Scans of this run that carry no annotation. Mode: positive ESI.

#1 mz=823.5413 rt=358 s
strong (>30%): 823.5418 437.2667 449.2585
medium (5-30%): 431.2451 415.2894 467.2718 437.1978 627.8897 468.2606 628.4003 432.2553 450.2613 627.3904 438.2780

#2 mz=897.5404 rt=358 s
strong (>30%): 851.5425 852.5429
medium (5-30%): 853.5414 848.5408 437.2663 847.5101 780.5248 438.2593 815.2230 503.2683 501.2673 742.4750 439.2943 141.1112

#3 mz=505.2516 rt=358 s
strong (>30%): 437.2670 438.2724
medium (5-30%): 431.2452 171.0753 179.0695 252.9322 413.2397 395.2335 435.2761 159.1170 408.1606 397.2281 492.1222 428.2153

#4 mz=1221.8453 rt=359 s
strong (>30%): 829.5560 437.2647 830.5600
medium (5-30%): 438.2684 831.5587 825.5459 824.5440 832.5643
weak (<5%): 823.5410 439.2679 826.5462 455.2764 415.2882 827.5554

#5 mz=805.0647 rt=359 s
strong (>30%): 415.2820
medium (5-30%): 416.2860 433.2926
weak (<5%): 434.2961 357.2794 417.2896

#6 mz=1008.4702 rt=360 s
strong (>30%): 616.1744
medium (5-30%): 617.1736 614.1857 415.2769 823.5369 357.2890 839.5248 155.1054 416.2692 423.2392 375.2827 824.5597 618.1771 615.1120

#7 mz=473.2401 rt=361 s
strong (>30%): 415.2830 437.2631 449.2596
medium (5-30%): 431.2539 416.2933 395.2214 80.9489 433.2970 413.2325 185.1359 200.9595 151.1429 434.3077 454.2533

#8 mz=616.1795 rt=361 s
strong (>30%): 616.1769 557.1615 558.1714
medium (5-30%): 572.1538 555.1649 614.1667 437.2631 358.2845 550.1799 513.1260 590.1757
weak (<5%): 366.9638 415.2884 569.2276

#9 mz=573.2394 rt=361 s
strong (>30%): 437.2648 438.2665
medium (5-30%): 415.2895 455.2630 505.2378 468.2789 435.2910 169.0238 506.2586 571.4114 573.2413 251.1194 471.2494 563.2775

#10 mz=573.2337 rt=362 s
strong (>30%): 437.2632 438.2716
medium (5-30%): 449.2569 437.1894 431.2551 505.2575 509.2231 357.2834 439.2682 235.1277 499.2646 455.2896 419.2577 97.9900

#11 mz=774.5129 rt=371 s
strong (>30%): 437.1960
medium (5-30%): 226.9528 438.1922 200.9526 508.9272 388.7914 310.9324 378.9393 505.2386 573.2363 238.9352 589.2409 158.9640 575.7852

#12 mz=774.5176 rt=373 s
strong (>30%): 437.1913
medium (5-30%): 438.2009 158.9643 226.9491 174.9509 439.2015 530.1935 656.8174 600.8182 226.9106 302.9688 440.2071
weak (<5%): 576.8463 582.2951

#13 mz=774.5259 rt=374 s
strong (>30%): 437.1950
medium (5-30%): 226.9477 438.1932 200.9559 158.9654 573.2442 446.8430 253.8826 184.0722 678.1533 185.0281 266.9014 189.0850 477.2218

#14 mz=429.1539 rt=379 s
strong (>30%): 90.9780 311.2940
medium (5-30%): 226.9490 371.2273 427.2554 185.1613 158.9677 261.0971 412.2851 178.8993 248.8862 251.0697 386.1800 407.9777

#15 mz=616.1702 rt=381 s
strong (>30%): 616.1759 557.1629
medium (5-30%): 558.1642 559.1840 614.1750
weak (<5%): 540.0059 498.1474 158.9617 556.1781 598.1669 555.1429 572.1542 498.1834 542.1678

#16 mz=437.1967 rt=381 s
strong (>30%): 437.1968
medium (5-30%): 184.8893 403.1747 269.2108 375.2434 169.9848 128.9547 304.1216 281.1727 290.2362 393.2546 188.9299 272.1390 136.8825

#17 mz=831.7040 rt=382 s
strong (>30%): 184.0727 226.9559
medium (5-30%): 216.9414 200.9518 352.9082 437.1963 368.8936 557.0829 446.9036 420.9002 313.1819 799.0762 310.9366 441.0896

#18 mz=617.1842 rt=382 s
strong (>30%): 557.1636 617.1794 558.1660 540.0040
medium (5-30%): 393.9744 555.1736 615.1890 614.1795 475.9857 477.9920 558.0088 331.9568 556.1711 216.9437

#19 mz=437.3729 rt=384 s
strong (>30%): 95.0878 385.3049 402.3318 163.0352 379.2415 390.1581 367.1694 113.0599 105.0731 307.1471 83.0593 106.9542 149.1348 273.2210

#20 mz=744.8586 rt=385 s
strong (>30%): 200.9519 404.9130 336.9250
medium (5-30%): 184.0772 446.9029 324.9855 226.9541 405.1631 326.0336 90.9761 337.3007 346.8979 647.2047 404.2486

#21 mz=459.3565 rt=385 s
strong (>30%): 459.3545
medium (5-30%): 128.9540 437.2563 376.8493 158.9635 184.8790 212.9472 457.2614 285.0147 135.0800 211.0706 236.1576 120.9854 389.2171

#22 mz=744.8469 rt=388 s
strong (>30%): 200.9528
medium (5-30%): 158.9664 268.9348 226.9519 336.9197 264.9315 223.1867 174.9555 389.1823 524.8288 692.7767 325.1342 626.9847 663.1711

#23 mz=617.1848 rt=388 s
strong (>30%): 557.1647 617.1775 558.1672
medium (5-30%): 540.0107 614.1884 559.1633 558.0152 615.2047 555.1594 413.9866 393.9615 477.9883
weak (<5%): 353.9561 291.9420

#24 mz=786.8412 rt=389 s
strong (>30%): 184.0733
medium (5-30%): 378.9153 446.9029 310.9316 242.9443 336.9384 128.9551 689.6652 326.9177 477.2367 174.9545 264.2725 621.1284 185.0782

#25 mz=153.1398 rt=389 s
strong (>30%): 153.1394
medium (5-30%): 125.1114 79.0540
weak (<5%): 111.0967 98.0831

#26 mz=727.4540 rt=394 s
strong (>30%): 727.4604
medium (5-30%): 90.9778 226.9557 522.1468 683.1386 360.3273 591.5433 320.8561 355.1332 407.7689 724.4911 505.8640 671.8691 174.9614

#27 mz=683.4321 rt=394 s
strong (>30%): 683.4354
medium (5-30%): 158.9641 522.1430 521.1400 595.1785 127.0401 621.0211 597.3341 656.1747 380.9606 349.2687 475.8717 349.1709 419.1846

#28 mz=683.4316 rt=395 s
strong (>30%): 683.4398
medium (5-30%): 521.1427 594.1741 158.9731 656.1802 616.1899 116.0553 388.7981 654.1827 200.9575 530.8709 349.2758 551.1818 95.0844

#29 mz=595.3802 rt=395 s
strong (>30%): 595.3836
medium (5-30%): 388.8492 252.8770 312.3251 200.9500 356.3595 331.1740 544.3495 196.0702 226.9465 482.8289 320.8549 393.2448 363.2822

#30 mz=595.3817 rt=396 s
strong (>30%): 595.3811
medium (5-30%): 252.8756 320.8600 312.3289 200.9588 312.2913 242.9581 217.1152 204.9365 212.1335 184.8942 253.8806 257.9695 340.3561

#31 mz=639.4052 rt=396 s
strong (>30%): 639.4073
medium (5-30%): 301.1413 200.9546 300.2266 510.2292 184.8871 508.3176 636.8986 509.5279 608.3231 262.8595 147.0414 163.1490 346.7975

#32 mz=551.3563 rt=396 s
strong (>30%): 551.3590
medium (5-30%): 415.2808 548.3832 199.0895 146.9981 195.0256 507.2744 264.2654 534.4840 258.9226 323.1647 511.2005 135.0182 505.2431

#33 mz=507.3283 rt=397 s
strong (>30%): 507.3251
medium (5-30%): 437.1942 346.7850 303.1862 505.3952 335.1250 284.3009 392.9653 393.2202 505.2234

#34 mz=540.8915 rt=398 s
strong (>30%): 200.9519
medium (5-30%): 256.2664 311.2966 284.2900 226.9506 336.9276 212.2410 257.2730 296.9491 318.2456 295.2112 464.3176 128.9546 437.3239

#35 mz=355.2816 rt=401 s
strong (>30%): 355.2820
medium (5-30%): 77.0069 105.0691 158.9640 175.1468 119.0470 101.0420 127.0614 169.1006 183.1025 145.1049 293.2838 171.1242 93.0694

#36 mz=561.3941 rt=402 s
strong (>30%): 561.4022
medium (5-30%): 226.9516 184.8927 489.3645 281.2980 290.9390 287.1593 236.0555 284.2676 420.9059 214.0107 174.9525 229.1540 296.2865

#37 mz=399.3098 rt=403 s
strong (>30%): 399.3066
medium (5-30%): 287.1275 184.0763 135.1109 397.1433 253.0387
weak (<5%): 264.2541 299.1063 304.1444 397.3298 153.0948 394.3697

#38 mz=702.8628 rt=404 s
strong (>30%): 226.9522
medium (5-30%): 158.9659 90.9770 294.8674 362.9283 200.9559
weak (<5%): 576.1080 128.9531 265.0499 655.1347 700.9413 521.1542 563.1065 362.8664

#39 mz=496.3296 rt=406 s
strong (>30%): 226.9557 158.9641 90.9775 496.3333
medium (5-30%): 83.0632 360.3317 438.2322 447.1122 163.1478 494.3665 494.4779 268.1578 299.0611 360.1389

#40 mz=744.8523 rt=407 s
strong (>30%): 200.9506 336.9270
medium (5-30%): 226.9507 404.9143 393.0763 472.9150 253.8771 437.1937 371.2589 321.9744 334.8611 666.8622 670.1411 343.2280

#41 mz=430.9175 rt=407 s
strong (>30%): 90.9771 158.9647 429.3173
medium (5-30%): 226.9504 184.8967 119.0859
weak (<5%): 135.0288 82.9431 247.0144 337.3325 95.0864 343.2667 182.9000 193.0831

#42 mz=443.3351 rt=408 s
strong (>30%): 443.3308
medium (5-30%): 128.9541 184.2144 395.3756 441.3113 377.2456 441.3636 429.3356 300.0701
weak (<5%): 303.2422 226.1773 267.2671

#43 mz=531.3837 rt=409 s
strong (>30%): 531.3855 283.2654
medium (5-30%): 158.9634 284.2702 200.9516 90.9778 256.2622 311.3016 529.5071 528.4864 397.2866 226.9546
weak (<5%): 257.0345 529.4604

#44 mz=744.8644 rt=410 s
strong (>30%): 200.9517 336.9254
medium (5-30%): 226.9540 184.0715 90.9775 337.9288 201.9570 386.8738 404.8568 247.0009 242.9323 407.1996 476.2357 617.4459

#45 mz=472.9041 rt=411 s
strong (>30%): 200.9529
medium (5-30%): 471.3267 329.1891 471.2621 240.2732 198.9941 142.0672 158.9641 226.8763 90.8750 90.9795 205.1557 135.0043 405.2204

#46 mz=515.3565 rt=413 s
strong (>30%): 283.2630 256.2607 515.3588 512.5034 513.5089
medium (5-30%): 311.2936 257.2740 284.2707 88.0757 229.2430 310.8506 176.0749 253.8888 513.2169

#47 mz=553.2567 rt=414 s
strong (>30%): 553.2574
medium (5-30%): 550.6279 551.6262 419.1793 420.1843
weak (<5%): 270.8940 90.9773 350.3252 551.3331 268.2233 128.9554 315.1403 172.9615 240.2759

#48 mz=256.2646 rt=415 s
strong (>30%): 256.2661
medium (5-30%): 102.0935 100.0776 130.1198 109.1008 110.0499 88.0757 172.1703 98.0947 124.0234 196.1429
weak (<5%): 199.1007

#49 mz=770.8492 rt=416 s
strong (>30%): 226.9521
medium (5-30%): 158.9662 430.9129 437.1904 200.9521 362.9270 184.0775 294.9415
weak (<5%): 438.1924 326.9940 768.7386 428.9070 591.5853 336.9291

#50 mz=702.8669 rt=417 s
strong (>30%): 226.9530 158.9641
medium (5-30%): 90.9780
weak (<5%): 294.9342 347.1720 432.8598 186.1228 299.0489 362.9366 227.9574 363.9297 637.1135 230.9714 540.0835

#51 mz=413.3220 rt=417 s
strong (>30%): 119.0879 371.1632 298.9941 357.1606 372.1699 117.0721 329.0972 115.0552 226.1830 235.1576 81.0355 372.2391 231.0009 304.1227

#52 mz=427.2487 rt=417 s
strong (>30%): 90.9780 158.9653
medium (5-30%): 427.2516 357.1470 425.2908 226.9534 135.0804 172.0087 310.8386 81.0694 389.0995 189.0188 261.1461 315.1177

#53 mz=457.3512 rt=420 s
strong (>30%): 457.3475
medium (5-30%): 184.8902 322.1531
weak (<5%): 327.1598 455.2336 194.9997 186.8936 301.0929 189.0195 330.1373 136.1005 243.2433 455.4416 182.9450

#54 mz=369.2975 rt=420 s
strong (>30%): 369.2974 184.8871
medium (5-30%): 200.9511 201.1655 349.1578 285.0317 164.9194 158.1505 367.1693 163.0375 301.2071

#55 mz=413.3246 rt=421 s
strong (>30%): 413.3242
medium (5-30%): 343.2154 159.1108 371.1622 411.2929 305.2594 277.1709 293.1371
weak (<5%): 343.1324 80.9470 256.2666 353.2114 217.1069

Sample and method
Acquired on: maXis
Strain: Bacteroides caccae CL03T12C61
Medium: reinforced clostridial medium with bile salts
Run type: medium control
Extract: methanol
Method: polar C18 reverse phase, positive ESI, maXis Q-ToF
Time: 72 h anaerobic incubation
Dataset: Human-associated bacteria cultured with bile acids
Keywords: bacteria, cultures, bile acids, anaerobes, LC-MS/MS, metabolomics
